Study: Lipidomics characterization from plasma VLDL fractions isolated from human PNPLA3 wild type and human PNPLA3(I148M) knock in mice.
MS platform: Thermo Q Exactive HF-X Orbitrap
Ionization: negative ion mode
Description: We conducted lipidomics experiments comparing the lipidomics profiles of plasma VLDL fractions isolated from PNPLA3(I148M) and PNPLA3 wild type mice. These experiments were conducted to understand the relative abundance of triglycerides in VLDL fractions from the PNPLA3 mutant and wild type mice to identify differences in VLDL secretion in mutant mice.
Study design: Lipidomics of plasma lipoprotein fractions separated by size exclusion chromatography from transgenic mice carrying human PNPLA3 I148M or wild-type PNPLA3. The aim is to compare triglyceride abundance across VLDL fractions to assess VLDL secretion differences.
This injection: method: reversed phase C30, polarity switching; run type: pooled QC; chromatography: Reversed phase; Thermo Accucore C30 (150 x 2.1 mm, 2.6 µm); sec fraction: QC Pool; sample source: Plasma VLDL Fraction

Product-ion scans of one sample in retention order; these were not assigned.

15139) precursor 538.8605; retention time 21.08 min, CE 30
major, >50%: 59.0127 91.0210 | moderate, 10-50%: 162.1628 317.2886 444.7658 450.7895 508.5176 523.4542

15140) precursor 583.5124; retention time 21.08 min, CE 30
major, >50%: 91.0209 93.0167 491.4827 | moderate, 10-50%: 86.9848 93.0004 223.8562 270.7831 271.0270 319.3985 436.7454 563.5225

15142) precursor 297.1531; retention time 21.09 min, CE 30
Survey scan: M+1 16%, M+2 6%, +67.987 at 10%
major, >50%: 297.1529 | minor, <10%: 62.9287 70.0320 87.9023 92.9267 95.9544 107.0936 123.9749 211.0159 260.2633 281.0167

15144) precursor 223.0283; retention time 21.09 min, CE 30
major, >50%: 223.0280 | moderate, 10-50%: 211.7798 | minor, <10%: 104.0587 115.0101 139.0060 144.1078 155.0012 179.0346 211.0863 211.7921

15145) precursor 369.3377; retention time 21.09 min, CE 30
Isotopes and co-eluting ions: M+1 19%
major, >50%: 59.0128 128.0093 311.1690 369.3381 | moderate, 10-50%: 96.9359 164.9277 220.9462

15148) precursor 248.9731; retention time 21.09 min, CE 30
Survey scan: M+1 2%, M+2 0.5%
major, >50%: 248.9731 | minor, <10%: 112.9846 154.9730

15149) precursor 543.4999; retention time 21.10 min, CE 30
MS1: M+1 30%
major, >50%: 98.8948 162.1734 260.2430 539.8776

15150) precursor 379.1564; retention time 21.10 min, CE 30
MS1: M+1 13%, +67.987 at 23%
major, >50%: 311.1687 | moderate, 10-50%: 174.9553

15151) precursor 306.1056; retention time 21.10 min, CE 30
major, >50%: 61.9872 | moderate, 10-50%: 102.9558 | minor, <10%: 50.0267 139.9634 139.9915 218.8795

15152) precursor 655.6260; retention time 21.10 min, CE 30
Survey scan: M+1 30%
major, >50%: 91.0208 112.0554 135.8234 262.9113 273.1486 410.1234 650.4200

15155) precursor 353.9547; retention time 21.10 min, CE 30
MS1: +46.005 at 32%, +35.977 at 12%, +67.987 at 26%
major, >50%: 217.9792 | moderate, 10-50%: 106.9852 210.2239 210.2361 | minor, <10%: 210.2163

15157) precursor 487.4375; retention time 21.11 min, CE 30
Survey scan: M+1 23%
major, >50%: 81.9952 142.1157 162.1536 340.4130

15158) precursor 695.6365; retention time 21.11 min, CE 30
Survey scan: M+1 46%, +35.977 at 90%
major, >50%: 91.0211 93.0167 94.9673 155.8028 163.9946 168.1553 199.1860 223.9216 456.7716 541.8716 608.0164

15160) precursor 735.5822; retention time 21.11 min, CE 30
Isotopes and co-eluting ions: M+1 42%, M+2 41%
major, >50%: 213.9798 | moderate, 10-50%: 91.0209 192.8490 265.8615 312.6831 370.8162 393.9358 514.2352 544.7503

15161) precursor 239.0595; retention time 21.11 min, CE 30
major, >50%: 223.0280 | moderate, 10-50%: 102.9558 195.1384 | minor, <10%: 91.0210

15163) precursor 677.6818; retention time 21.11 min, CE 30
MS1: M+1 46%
major, >50%: 59.0127 | moderate, 10-50%: 76.9997 91.0208 647.6705 677.6827 | minor, <10%: 62.0130 94.0542 109.0485 268.8225 290.6902 305.8657 307.1854 397.2587 407.0479 446.8746

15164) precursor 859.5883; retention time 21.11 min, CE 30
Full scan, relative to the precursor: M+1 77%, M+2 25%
major, >50%: 100.9325 115.9197 158.9746 | minor, <10%: 131.9265 257.1873 470.2383 548.3984

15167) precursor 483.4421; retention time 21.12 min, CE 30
major, >50%: 210.2485 483.4422 | moderate, 10-50%: 59.0128 91.0211 210.2587 467.3929 | minor, <10%: 72.9921 75.0076 162.1471 174.9832 223.8337 247.0723 279.9506 296.7974 351.7517 367.8978 393.4082 404.4307 435.0068

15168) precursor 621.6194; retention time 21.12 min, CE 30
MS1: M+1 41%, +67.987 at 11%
major, >50%: 59.0128 621.6196 | moderate, 10-50%: 50.9624 61.9001 79.1102 91.0211 145.1479 230.0470 285.8119 527.8247 537.4671 591.6089

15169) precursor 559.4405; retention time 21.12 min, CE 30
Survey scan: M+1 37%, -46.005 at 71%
major, >50%: 60.9448 162.1524 505.5208

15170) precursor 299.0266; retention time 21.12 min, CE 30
major, >50%: 282.9954 299.0265 | moderate, 10-50%: 94.9241 | minor, <10%: 57.9919 65.9598 86.0531 125.9426 236.9922 253.2534

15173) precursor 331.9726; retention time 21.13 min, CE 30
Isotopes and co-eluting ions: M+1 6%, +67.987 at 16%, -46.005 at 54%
major, >50%: 128.0091 | moderate, 10-50%: 217.9792 | minor, <10%: 88.8934 112.0492 112.9848 195.9844 195.9969 222.0179 253.9959 299.9686 313.8798

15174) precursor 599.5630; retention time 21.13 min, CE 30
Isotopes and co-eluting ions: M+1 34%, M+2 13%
major, >50%: 88.1227 91.0210 96.9174 179.2314 248.8224 291.1340 383.3538 383.4736 501.4559

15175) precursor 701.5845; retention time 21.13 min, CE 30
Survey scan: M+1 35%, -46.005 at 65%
major, >50%: 68.0903 94.8562 134.9213 159.0419 206.8238 296.6743 305.6942 315.0737 565.5552 611.9398 627.6166

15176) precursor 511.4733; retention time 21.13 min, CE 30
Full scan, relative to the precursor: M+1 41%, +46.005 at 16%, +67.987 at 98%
major, >50%: 511.4731 | moderate, 10-50%: 59.0128 75.0077 91.0209 346.2118 495.4247 | minor, <10%: 72.9180 82.0998 82.1078

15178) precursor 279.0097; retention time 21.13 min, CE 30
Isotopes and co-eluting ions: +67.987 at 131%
major, >50%: 128.0092 | minor, <10%: 215.1144 232.9243 243.1098

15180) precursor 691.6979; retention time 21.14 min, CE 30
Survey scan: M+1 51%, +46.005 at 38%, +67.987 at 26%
major, >50%: 59.0127 691.7002 | moderate, 10-50%: 70.8967 91.0213 99.8838 176.9995 199.0219 224.0961 323.9015 492.9657 661.6875

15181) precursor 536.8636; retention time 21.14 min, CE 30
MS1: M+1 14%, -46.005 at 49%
major, >50%: 59.0128 | moderate, 10-50%: 192.1630 228.9248 339.6793 459.6577 468.4487 507.5150

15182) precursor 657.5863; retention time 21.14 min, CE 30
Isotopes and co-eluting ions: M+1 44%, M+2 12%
major, >50%: 112.9846 | moderate, 10-50%: 64.0968 95.9824 101.8660 135.0508 178.1725 324.3804 422.3584 428.2634 505.1842 585.3743 591.9173

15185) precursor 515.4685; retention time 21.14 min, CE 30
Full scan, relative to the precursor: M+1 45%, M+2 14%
major, >50%: 213.8504 311.1683 | moderate, 10-50%: 71.9743 105.0394 110.9641 145.0789 201.2472 213.8628 289.0912 294.7633 313.8498 336.6539 342.4045

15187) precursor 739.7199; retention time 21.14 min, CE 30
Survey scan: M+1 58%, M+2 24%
major, >50%: 212.9679 | moderate, 10-50%: 51.9092 60.9710 99.9217 116.0988 200.0653 299.7915 339.8446 360.2655 396.7923 550.5545 581.2164 673.4366 711.1605

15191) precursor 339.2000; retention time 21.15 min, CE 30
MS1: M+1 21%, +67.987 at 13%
major, >50%: 339.1999 | minor, <10%: 66.2593 99.5314 106.5253 116.3019 128.0093 131.4317 162.1063 184.3759 302.5988

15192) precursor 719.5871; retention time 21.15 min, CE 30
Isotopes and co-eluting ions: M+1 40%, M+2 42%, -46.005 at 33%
major, >50%: 59.0128 61.9873 | moderate, 10-50%: 80.8691 91.0210 135.0182 179.8419 259.2479 400.2819 689.7205

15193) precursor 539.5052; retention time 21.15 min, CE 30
major, >50%: 91.0208 539.5040 | moderate, 10-50%: 59.0128 72.9921 523.4550 | minor, <10%: 152.1739 196.1616

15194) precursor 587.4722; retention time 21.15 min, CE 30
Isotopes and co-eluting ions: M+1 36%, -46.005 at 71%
major, >50%: 72.9733 106.8558 133.8965 381.3843 399.9537 400.2637 473.6831

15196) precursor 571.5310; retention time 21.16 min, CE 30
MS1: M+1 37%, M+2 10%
major, >50%: 210.2507 | moderate, 10-50%: 91.0211 210.2413 210.2651 | minor, <10%: 65.9501 162.0965 342.3102

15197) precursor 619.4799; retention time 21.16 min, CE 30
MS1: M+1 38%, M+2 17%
major, >50%: 52.0417 59.9645 73.9698 103.0855 150.9881 207.1480 272.9458 278.0616 309.0567 309.0761 457.0753 474.1815 548.3832 551.5414 571.5472

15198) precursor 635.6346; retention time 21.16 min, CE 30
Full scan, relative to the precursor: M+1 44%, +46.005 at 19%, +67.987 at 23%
major, >50%: 59.0127 635.6326 | moderate, 10-50%: 53.0050 61.9872 73.0153 81.8710 91.0209 95.9296 213.7612 272.7956 297.7432 396.0621 410.7804 567.5366 605.6250 621.2184

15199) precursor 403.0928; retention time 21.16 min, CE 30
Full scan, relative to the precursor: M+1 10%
major, >50%: 100.9327 115.9195 158.9748 | moderate, 10-50%: 53.0548 109.9299 140.9351 145.8405 316.1001 339.0677

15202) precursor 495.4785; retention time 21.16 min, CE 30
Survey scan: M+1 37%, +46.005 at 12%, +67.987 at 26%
major, >50%: 59.0127 495.4780 | moderate, 10-50%: 210.9045 451.4532 465.4673 | minor, <10%: 91.0210 91.1041 117.0617 120.0911 139.8363 283.8647 314.7409 368.4096 374.2785 449.4735
